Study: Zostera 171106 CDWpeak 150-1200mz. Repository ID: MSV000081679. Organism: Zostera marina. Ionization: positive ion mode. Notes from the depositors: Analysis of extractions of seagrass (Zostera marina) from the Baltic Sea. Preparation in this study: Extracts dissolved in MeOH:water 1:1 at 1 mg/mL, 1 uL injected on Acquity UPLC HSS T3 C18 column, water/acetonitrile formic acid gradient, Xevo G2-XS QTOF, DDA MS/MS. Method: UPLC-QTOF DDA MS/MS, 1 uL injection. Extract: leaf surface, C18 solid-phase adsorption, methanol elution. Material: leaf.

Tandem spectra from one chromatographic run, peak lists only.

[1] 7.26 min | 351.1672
167.0708 : 34
184.1706 : 25
187.0018 : 74
187.1517 : 31
195.1320 : 44
219.1640 : 87
233.2311 : 30
238.1584 : 27
252.8777 : 29
254.8630 : 32
254.8759 : 62
255.0642 : 42
272.8879 : 69
272.9752 : 50
295.8935 : 100
309.1685 : 29
311.1220 : 53
311.1592 : 41
312.3208 : 41
313.1849 : 27
313.2506 : 47
335.2390 : 43

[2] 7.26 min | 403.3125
283.2635 : 100
284.2663 : 18

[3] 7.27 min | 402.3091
283.2631 : 100
284.2656 : 17
297.2984 : 4
298.2992 : 6
298.3107 : 3

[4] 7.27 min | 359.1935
223.8889 : 69
317.1480 : 90
317.2033 : 100
321.2660 : 66

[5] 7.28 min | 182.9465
150.8463 : 50
151.0656 : 48
151.0727 : 100
151.9748 : 50
155.0928 : 85
158.0610 : 46
165.0545 : 56

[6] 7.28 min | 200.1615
158.0033 : 100
158.1502 : 4
158.9600 : 59
159.0030 : 8
159.9636 : 3
160.0050 : 3
163.0260 : 3

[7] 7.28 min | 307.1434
156.8913 : 20
183.9062 : 8
184.8852 : 100
185.8803 : 10
185.8897 : 16
225.9089 : 38
225.9196 : 9
226.0090 : 9
226.8952 : 15
228.9481 : 7
229.0434 : 12
249.1504 : 8
250.9049 : 10
264.2404 : 9
265.0833 : 7
265.1475 : 8
265.2277 : 7
268.1012 : 11
268.1213 : 10
275.2077 : 10

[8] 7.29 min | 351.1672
187.0144 : 46
199.1720 : 38
222.0299 : 40
226.0639 : 38
229.1913 : 62
230.8561 : 40
243.2063 : 50
254.8640 : 100
254.8817 : 60
261.2128 : 67
262.2214 : 38
270.1302 : 96
272.8778 : 75
282.2788 : 75
295.8927 : 62
305.1699 : 43
308.2242 : 39
311.1308 : 65
313.1732 : 38
313.9084 : 37
317.2539 : 38
333.2080 : 40

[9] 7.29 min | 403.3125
283.2631 : 100
284.2669 : 14
361.1994 : 5
363.2168 : 10

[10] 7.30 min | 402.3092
283.2633 : 100
284.2682 : 20
361.1983 : 8
363.2133 : 11

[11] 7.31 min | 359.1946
248.1404 : 100
317.2146 : 46
324.3651 : 47
359.1904 : 34

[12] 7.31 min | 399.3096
283.2626 : 100
284.2656 : 9
296.2949 : 53
297.2965 : 8
361.1973 : 6

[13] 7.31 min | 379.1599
179.0417 : 36
210.1424 : 48
228.2054 : 42
258.2322 : 39
261.1204 : 100
281.0385 : 34
297.1019 : 59
297.1230 : 36
297.1523 : 33
298.1127 : 61
299.8740 : 39
317.2382 : 34
323.3098 : 33
335.1383 : 33
335.1518 : 76
337.2181 : 34
337.2395 : 37
338.0748 : 62
339.1869 : 36
339.2163 : 35
341.1032 : 33
342.0117 : 37

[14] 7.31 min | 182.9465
151.0712 : 59
155.1069 : 93
165.0498 : 100
165.1071 : 61
166.1149 : 68

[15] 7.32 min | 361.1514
172.0155 : 17
185.0142 : 18
187.1164 : 24
216.9807 : 23
248.1352 : 100
259.0624 : 21
261.1729 : 16
273.1438 : 18
279.0084 : 18
283.8802 : 16
293.8952 : 23
321.1225 : 15
321.1344 : 20
321.2037 : 28
321.2454 : 27
322.1427 : 17
322.2018 : 20
324.3542 : 34
324.3672 : 74
335.0722 : 16
345.1762 : 19
346.0291 : 15

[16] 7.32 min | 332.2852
185.1170 : 16
187.0016 : 11
240.2400 : 11
240.2695 : 53
249.9732 : 13
251.0723 : 19
252.8515 : 11
253.0908 : 14
273.8848 : 12
276.1604 : 11
277.2856 : 15
290.8571 : 28
290.8713 : 13
291.1935 : 100
292.1929 : 20
292.2354 : 17
292.2466 : 12
293.2149 : 26
296.3023 : 12
296.3242 : 15
313.3390 : 23
315.2336 : 16

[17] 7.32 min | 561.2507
187.1071 : 33
221.0861 : 27
245.1641 : 44
254.2510 : 36
269.0214 : 34
281.2556 : 27
281.2902 : 32
296.1729 : 28
300.1291 : 26
318.7964 : 28
351.7346 : 28
390.9624 : 29
401.1491 : 28
423.2296 : 47
432.0245 : 40
441.7931 : 100
441.8143 : 28
463.6911 : 30
469.1668 : 42
495.4343 : 34
519.4230 : 33
543.4599 : 57

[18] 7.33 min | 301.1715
155.1302 : 39
159.1144 : 70
171.1171 : 55
173.0435 : 50
173.1321 : 100
185.1169 : 40
187.0110 : 44
201.1742 : 37
217.1206 : 58
224.1203 : 57
255.1701 : 77
259.1717 : 48
263.2024 : 43
265.1943 : 41
265.2047 : 35
266.1945 : 50
266.2486 : 37
282.2785 : 34
283.2014 : 51

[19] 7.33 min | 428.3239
309.2784 : 100
310.2820 : 17

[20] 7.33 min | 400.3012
283.2634 : 100
284.2683 : 14
296.2949 : 23
297.3008 : 4

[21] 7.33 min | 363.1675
159.9904 : 71
197.1431 : 33
212.1646 : 42
233.0920 : 64
239.2015 : 34
247.1238 : 28
248.1403 : 41
251.1749 : 30
275.1685 : 28
281.1958 : 56
283.1024 : 28
283.9521 : 28
285.0973 : 100
303.0849 : 26
321.1353 : 54
322.0679 : 29
323.1383 : 28
323.1795 : 29
324.3569 : 30
347.1692 : 25
354.3124 : 26
363.1646 : 56

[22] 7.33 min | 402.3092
283.2626 : 100
284.2684 : 12

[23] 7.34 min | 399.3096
283.2636 : 100
284.2648 : 10
296.2960 : 22
297.2952 : 4

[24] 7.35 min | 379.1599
156.0976 : 38
208.0914 : 33
223.1086 : 26
225.1151 : 37
251.1679 : 27
254.8737 : 39
255.8275 : 30
293.1761 : 30
295.1565 : 69
297.9437 : 26
300.8700 : 74
303.1748 : 48
335.1409 : 29
337.1060 : 95
337.1805 : 28
337.2361 : 27
339.1606 : 29
339.1767 : 69
339.1956 : 100
339.2215 : 34
340.1975 : 33
362.1946 : 32

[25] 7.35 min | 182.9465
151.0687 : 81
151.0768 : 100
166.1054 : 29
167.1506 : 23
168.0200 : 26

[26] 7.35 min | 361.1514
209.0122 : 12
213.1539 : 11
214.1581 : 27
223.1150 : 19
233.1870 : 14
252.2167 : 28
256.1336 : 13
279.1116 : 23
279.1785 : 11
281.1173 : 12
281.8810 : 17
282.1190 : 12
283.1675 : 12
288.1909 : 13
315.1495 : 11
321.1461 : 12
322.2193 : 16
323.1442 : 12
323.2186 : 100
324.2833 : 12
325.3795 : 11
345.2452 : 12

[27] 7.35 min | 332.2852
187.0077 : 64
211.8762 : 37
213.1354 : 22
215.1263 : 26
217.1270 : 21
230.9187 : 35
240.2678 : 43
249.0844 : 28
249.8710 : 22
250.8696 : 37
254.0835 : 27
274.8625 : 36
290.8704 : 39
291.1851 : 100
291.2014 : 41
291.8672 : 22
293.0278 : 23
293.1783 : 41
303.0339 : 22
313.2648 : 38
314.2657 : 26
314.3268 : 23

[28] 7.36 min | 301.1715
179.9859 : 32
182.1228 : 33
197.1327 : 30
217.8623 : 42
218.8689 : 38
218.9315 : 54
254.2867 : 32
258.0599 : 30
262.0172 : 53
262.0507 : 33
263.2688 : 31
265.1953 : 49
265.2621 : 40
282.2078 : 38
282.2779 : 59
284.2975 : 52
286.2509 : 32
288.2424 : 34
301.1742 : 100

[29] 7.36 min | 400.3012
283.2630 : 100
284.2673 : 15
296.2952 : 11

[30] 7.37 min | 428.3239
309.2797 : 100
310.2799 : 13
311.2919 : 7

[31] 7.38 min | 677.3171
189.1478 : 14
207.1330 : 11
279.1553 : 13
295.0570 : 10
306.8506 : 12
375.2062 : 11
417.2469 : 14
450.3386 : 11
453.7177 : 13
505.3274 : 11
505.4076 : 10
515.3237 : 100
515.3631 : 14
516.3273 : 32
517.4035 : 13
536.4730 : 13
560.7918 : 33
577.3478 : 13
577.7509 : 13
593.3150 : 10
645.2802 : 11
665.4013 : 10

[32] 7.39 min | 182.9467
155.1052 : 62
165.0950 : 100
165.9841 : 74
166.1170 : 57
167.1115 : 88

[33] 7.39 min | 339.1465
177.1591 : 3
240.2274 : 9
240.2379 : 16
296.2978 : 5
299.1101 : 4
299.1303 : 3
301.0757 : 100
302.0768 : 12
324.3282 : 16

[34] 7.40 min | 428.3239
305.1083 : 23
306.1126 : 5
309.2786 : 100
310.2831 : 15
311.2884 : 9

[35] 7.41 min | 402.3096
283.2634 : 100
284.2646 : 17
285.2760 : 3
361.1979 : 3

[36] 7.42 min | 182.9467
151.0742 : 37
155.0835 : 29
159.1209 : 48
163.1490 : 29
165.0544 : 100

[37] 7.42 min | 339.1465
215.8803 : 5
240.2335 : 23
243.2028 : 3
251.1534 : 3
255.1113 : 3
258.8622 : 3
301.0779 : 100
301.2491 : 5
302.0777 : 10
302.0898 : 3
321.2118 : 4
322.3160 : 3
324.3340 : 6

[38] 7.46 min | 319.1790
196.8649 : 64
197.0817 : 68
199.1343 : 76
204.8845 : 58
218.8476 : 34
239.8934 : 66
240.8866 : 49
248.1223 : 47
252.0972 : 43
261.2024 : 59
262.1884 : 52
263.1987 : 44
277.2385 : 53
279.0901 : 100
279.1025 : 37
280.1035 : 33
280.1687 : 34
281.1514 : 38
282.0927 : 33
300.2053 : 58
308.0689 : 31
319.1777 : 31

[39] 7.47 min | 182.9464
150.0523 : 17
151.0734 : 49
155.0899 : 23
159.9687 : 19
162.9743 : 34
164.0637 : 17
165.0543 : 100
167.1402 : 41
167.9886 : 47
176.9222 : 30

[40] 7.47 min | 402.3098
283.2632 : 100
284.2683 : 22

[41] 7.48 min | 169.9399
150.9891 : 15
151.0235 : 15
151.0353 : 19
155.9695 : 100
156.0904 : 22
168.0853 : 47

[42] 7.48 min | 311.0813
151.1385 : 38
159.1089 : 30
161.0601 : 51
163.1535 : 42
184.8671 : 46
186.8777 : 30
207.0434 : 39
226.0756 : 51
228.0529 : 31
229.8590 : 100
232.0871 : 54
237.2203 : 67
238.2178 : 41
250.0879 : 30
265.1226 : 33
270.0700 : 40
270.2823 : 92
273.1815 : 50
301.9565 : 39
304.3260 : 41

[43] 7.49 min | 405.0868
151.0772 : 38
171.1328 : 34
211.0346 : 43
227.0247 : 35
284.2633 : 67
285.2801 : 44
318.1262 : 51
325.1387 : 61
325.1826 : 44
326.1956 : 37
327.1328 : 43
327.1511 : 100
346.3047 : 34
347.1794 : 49
361.2379 : 32
365.1371 : 48
367.2135 : 33
371.1576 : 35
371.2422 : 35
385.2407 : 50
389.3173 : 34
396.2575 : 31

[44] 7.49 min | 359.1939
340.3568 : 100

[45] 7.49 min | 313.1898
157.1057 : 56
165.0558 : 84
171.1207 : 61
173.1467 : 73
224.0051 : 68
229.8500 : 100
231.0738 : 94
231.8620 : 76
231.9201 : 68
233.8604 : 94
253.7389 : 58
261.9913 : 82
268.2592 : 59
268.2697 : 69
269.1729 : 73
271.1235 : 87
273.1935 : 84
274.9075 : 66
275.2111 : 87
277.2155 : 90
296.2559 : 90
297.3408 : 63

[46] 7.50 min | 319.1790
197.8663 : 23
199.1346 : 35
199.8644 : 32
220.1457 : 29
237.0686 : 26
237.8617 : 45
237.8922 : 32
238.8899 : 46
240.8823 : 31
260.8974 : 24
279.0945 : 100
279.1108 : 26
281.1787 : 24
303.1440 : 76
319.1808 : 53

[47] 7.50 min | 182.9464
151.9837 : 61
153.0902 : 91
155.0969 : 100
156.1215 : 64
164.0967 : 70
164.1431 : 70
167.1423 : 64
167.9869 : 64
170.0945 : 67
172.9092 : 73
174.8735 : 79
176.1165 : 64

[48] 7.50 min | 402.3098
283.2630 : 100
284.2678 : 14
361.1965 : 36
362.2020 : 6

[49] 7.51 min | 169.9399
151.0746 : 100
152.1172 : 40
152.1941 : 60
155.0733 : 53
155.9759 : 40
156.0946 : 58
156.1754 : 49
159.0954 : 62

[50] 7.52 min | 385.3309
324.3260 : 100
325.3294 : 19

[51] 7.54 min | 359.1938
280.0736 : 4
302.0752 : 4
302.0857 : 7
303.0923 : 7
317.1080 : 100
317.2048 : 4
317.2180 : 3
318.1114 : 18
319.1103 : 16
319.1276 : 6
319.1926 : 4
319.2235 : 6

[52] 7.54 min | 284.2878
243.1359 : 100
243.8865 : 4
244.1406 : 18
245.1426 : 3

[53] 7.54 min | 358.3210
302.0804 : 9
302.0954 : 4
317.1079 : 100
318.1094 : 14
319.1086 : 4
320.1169 : 3

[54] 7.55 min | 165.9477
155.9650 : 87
155.9744 : 100

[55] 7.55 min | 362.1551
163.0804 : 29
196.9898 : 25
243.1184 : 21
244.0445 : 21
265.1809 : 38
281.0767 : 24
282.1180 : 38
283.9507 : 60
284.1125 : 100
306.2449 : 42
320.2404 : 23
321.0752 : 25
321.1056 : 53
321.2654 : 49
322.1506 : 23
322.2484 : 29
323.1208 : 38
323.1693 : 44
331.2266 : 24
345.2479 : 28

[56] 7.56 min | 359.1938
240.2687 : 5
278.0811 : 8
302.0815 : 5
317.1068 : 100
318.1158 : 35
319.1128 : 20
321.2527 : 5
359.1888 : 9

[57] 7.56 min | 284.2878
240.2360 : 5
243.1357 : 100
244.1399 : 10
284.2879 : 9

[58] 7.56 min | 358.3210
211.9672 : 4
261.0585 : 3
276.8920 : 3
302.0860 : 9
303.0928 : 4
317.1087 : 100
318.0969 : 6
318.1118 : 13
319.1014 : 4
319.1197 : 5
321.2465 : 9
340.3703 : 3
341.3617 : 7

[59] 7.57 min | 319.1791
167.9969 : 23
211.1507 : 21
221.1160 : 48
221.1256 : 54
235.9962 : 21
239.0734 : 24
239.8915 : 24
240.8798 : 57
241.0442 : 48
277.1790 : 29
277.2257 : 73
277.2414 : 30
278.0197 : 23
278.2349 : 45
279.0912 : 100
279.1100 : 40
280.9930 : 30
281.1047 : 21
282.2322 : 38
293.2144 : 22
302.2471 : 39
304.1898 : 22

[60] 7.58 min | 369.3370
268.2628 : 7
324.3270 : 100
325.3322 : 17
